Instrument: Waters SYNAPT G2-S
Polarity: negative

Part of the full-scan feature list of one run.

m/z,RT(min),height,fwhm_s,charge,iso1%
719.017,5.72,2.6e2,10,-,-
277.004,5.72,2.4e2,6,-,-
467.214,5.74,2.6e3,4,-,-
421.209,5.74,1.4e3,4,-,-
473.109,5.74,9.5e2,4,-,-
401.183,5.74,7.3e2,4,-,-
197.118,5.74,6.9e2,6,-,-
174.956,5.74,5.9e2,7,-,-
218.979,5.74,3.7e2,17,-,-
167.050,5.74,3.0e2,23,-,-
429.213,5.76,1.8e3,6,1,38
443.193,5.76,1.2e3,4,-,-
459.225,5.76,8.3e2,4,-,-
373.152,5.76,5.4e2,6,-,-
621.111,5.76,4.1e2,16,-,-
357.005,5.76,3.8e2,13,-,-
376.145,5.76,3.0e2,24,-,-
285.170,5.76,2.6e2,8,-,-
363.166,5.78,2.3e3,4,-,-
257.082,5.78,1.6e3,4,-,-
284.065,5.78,1.5e3,12,-,-
337.013,5.78,7.0e2,9,-,-
301.148,5.78,6.5e2,5,-,-
212.046,5.78,5.8e2,11,-,-
135.044,5.78,4.5e2,5,-,-
467.031,5.78,2.8e2,10,-,-
527.054,5.78,2.7e2,12,-,-
287.024,5.78,2.6e2,11,-,-
196.885,5.78,2.2e2,34,-,-
271.155,5.79,1.7e3,9,1,23
208.098,5.79,7.4e2,4,-,-
270.135,5.79,6.5e2,4,-,-
454.973,5.79,4.5e2,13,-,-
482.967,5.79,4.5e2,14,-,-
295.130,5.79,4.3e2,6,-,-
543.039,5.79,2.2e2,7,-,-
391.197,5.81,3.2e3,3,-,-
238.108,5.81,8.9e2,4,-,-
240.043,5.81,8.7e2,12,-,-
429.177,5.81,5.9e2,10,-,-
569.099,5.81,4.2e2,21,-,-
428.137,5.81,3.5e2,10,-,-
204.981,5.81,2.9e2,38,-,-
211.043,5.83,4.0e3,11,-,-
269.176,5.83,3.0e3,5,-,-
358.133,5.83,2.8e3,8,-,-
268.038,5.83,2.8e3,15,-,-
432.224,5.83,2.3e3,6,-,-
419.228,5.83,1.5e3,7,-,-
179.107,5.83,1.4e3,5,-,-
359.136,5.83,1.2e3,5,-,-
401.146,5.83,7.6e2,6,-,-
316.121,5.83,2.6e2,14,-,-
421.151,5.83,2.5e2,13,-,-
245.139,5.84,3.0e3,7,-,-
486.181,5.84,1.4e3,11,-,-
287.150,5.84,1.1e3,5,-,-
525.156,5.84,9.8e2,6,-,-
285.065,5.84,9.3e2,5,-,-
287.107,5.84,8.9e2,9,-,-
318.063,5.84,8.2e2,5,-,-
157.123,5.84,6.9e2,8,-,-
265.145,5.84,5.9e2,21,-,-
395.044,5.84,4.4e2,9,-,-
325.092,5.84,4.1e2,24,-,-
309.134,5.84,2.2e2,9,-,-
801.336,5.86,4.1e3,6,1,41
676.338,5.86,3.3e3,4,1,38
303.145,5.86,1.3e3,5,-,-
477.142,5.86,1.0e3,5,-,-
255.067,5.86,8.0e2,18,-,-
431.229,5.86,7.8e2,8,-,-
162.022,5.86,6.0e2,10,-,-
427.197,5.86,5.8e2,11,-,-
359.022,5.86,4.5e2,10,-,-
273.043,5.86,4.3e2,6,-,-
213.113,5.86,4.2e2,8,-,-
383.044,5.89,3.8e3,11,1,20
503.083,5.89,2.9e3,4,-,-
420.227,5.89,2.8e3,5,-,-
403.198,5.89,1.5e3,4,-,-
509.041,5.89,9.8e2,25,1,44
397.059,5.89,8.3e2,8,1,35
333.156,5.89,7.8e2,10,-,-
823.315,5.89,7.0e2,5,-,-
389.183,5.89,6.9e2,14,-,-
227.129,5.89,5.5e2,12,-,-
317.197,5.89,4.1e2,7,-,-
511.054,5.89,3.4e2,24,-,-
445.209,5.91,3.0e3,5,-,-
449.109,5.91,2.6e3,5,-,-
284.150,5.91,2.3e3,11,-,-
445.245,5.91,1.9e3,6,-,-
553.103,5.91,1.4e3,15,-,-
371.135,5.91,1.1e3,11,1,30
318.138,5.91,1.0e3,7,-,-
242.139,5.91,9.2e2,5,-,-
363.203,5.91,8.1e2,5,-,-
273.076,5.91,7.8e2,6,-,-
392.172,5.91,6.2e2,5,-,-
397.188,5.91,5.1e2,11,-,-
295.156,5.91,4.6e2,7,-,-
342.136,5.91,3.9e2,11,-,-
225.041,5.91,3.8e2,15,-,-
397.148,5.91,3.4e2,9,-,-
413.054,5.91,3.1e2,7,-,-
336.148,5.91,2.8e2,9,-,-
320.151,5.92,4.0e3,3,-,-
387.167,5.92,2.1e3,4,-,-
362.164,5.92,1.2e3,7,-,-
373.188,5.92,1.1e3,5,-,-
281.103,5.92,1.0e3,6,-,-
441.180,5.92,9.9e2,12,-,-
232.994,5.92,8.9e2,11,-,-
363.181,5.92,6.9e2,10,-,-
425.182,5.92,6.3e2,19,-,-
419.193,5.92,6.3e2,5,-,-
291.090,5.92,5.6e2,24,-,-
225.113,5.92,4.9e2,16,-,-
399.167,5.92,4.3e2,12,-,-
191.020,5.92,2.9e2,16,-,-
303.218,5.94,2.6e3,7,-,-
113.024,5.94,2.6e3,4,-,-
429.214,5.94,1.8e3,4,-,-
321.062,5.94,1.6e3,10,-,-
453.177,5.94,1.4e3,3,-,-
589.114,5.94,1.2e3,3,-,-
239.070,5.94,1.1e3,4,-,-
285.040,5.94,1.0e3,12,1,23
288.127,5.94,6.3e2,7,-,-
301.038,5.94,4.5e2,7,-,-
284.035,5.94,3.8e2,13,-,-
555.047,5.94,3.4e2,9,-,-
405.213,5.94,3.0e2,5,-,-
379.034,5.94,2.8e2,13,-,-
423.170,5.94,2.8e2,13,-,-
328.100,5.94,2.5e2,4,-,-
367.006,5.94,2.5e2,7,-,-
267.124,5.96,2.7e3,4,-,-
481.162,5.96,2.7e3,3,-,-
183.102,5.96,1.1e3,9,-,-
299.057,5.96,1.1e3,6,-,-
240.124,5.96,8.4e2,7,-,-
359.171,5.96,7.3e2,7,-,-
554.107,5.96,4.5e2,13,1,58
798.166,5.96,2.4e2,7,-,-
163.039,5.96,2.4e2,24,-,-
155.107,5.98,2.0e3,6,-,-
404.175,5.98,1.7e3,10,-,-
413.183,5.98,1.1e3,8,-,-
416.192,5.98,8.5e2,4,-,-
229.145,5.98,7.9e2,7,-,-
401.182,5.98,7.5e2,10,-,-
313.165,5.98,6.4e2,6,-,-
480.099,5.98,6.2e2,7,-,-
379.177,5.98,6.2e2,9,-,-
495.225,5.98,6.0e2,9,-,-
137.096,5.98,6.0e2,4,-,-
292.123,5.98,5.5e2,10,-,-
275.006,5.98,5.4e2,7,-,-
361.186,5.98,5.2e2,11,-,-
403.163,5.98,4.8e2,7,-,-
193.035,5.98,4.2e2,11,-,-
330.137,5.98,4.0e2,11,-,-
558.136,5.98,3.6e2,4,-,-
116.928,5.98,3.5e2,19,-,-
405.074,5.98,3.5e2,7,-,-
199.134,5.99,4.4e3,6,1,16
232.976,5.99,2.1e3,15,1,15
364.998,5.99,2.0e3,13,1,16
217.018,5.99,1.9e3,14,-,-
268.155,5.99,1.0e3,5,-,-
285.170,5.99,1.0e3,4,-,-
379.213,5.99,9.8e2,3,-,-
332.155,5.99,9.1e2,7,-,-
529.068,5.99,7.7e2,12,-,-
261.007,5.99,7.1e2,15,-,-
197.154,5.99,6.7e2,5,-,-
267.161,5.99,6.5e2,14,-,-
119.050,5.99,5.1e2,9,-,-
253.145,5.99,5.0e2,16,-,-
194.928,5.99,5.0e2,16,-,-
306.995,5.99,4.4e2,9,-,-
395.030,5.99,3.3e2,16,-,-
384.149,5.99,3.1e2,6,-,-
137.061,5.99,2.7e2,9,-,-
279.162,5.99,2.6e2,4,-,-
206.952,5.99,2.5e2,13,-,-
573.128,5.99,2.3e2,16,-,-
286.166,6.01,3.5e3,6,-,-
198.114,6.01,2.7e3,7,-,-
199.007,6.01,2.2e3,13,1,12
216.909,6.01,2.0e3,44,-,-
229.017,6.01,1.5e3,9,1,19
200.129,6.01,1.5e3,5,-,-
282.136,6.01,1.4e3,4,-,-
390.195,6.01,1.1e3,5,-,-
245.139,6.01,1.0e3,7,-,-
415.195,6.01,9.8e2,7,-,-
269.139,6.01,9.3e2,12,-,-
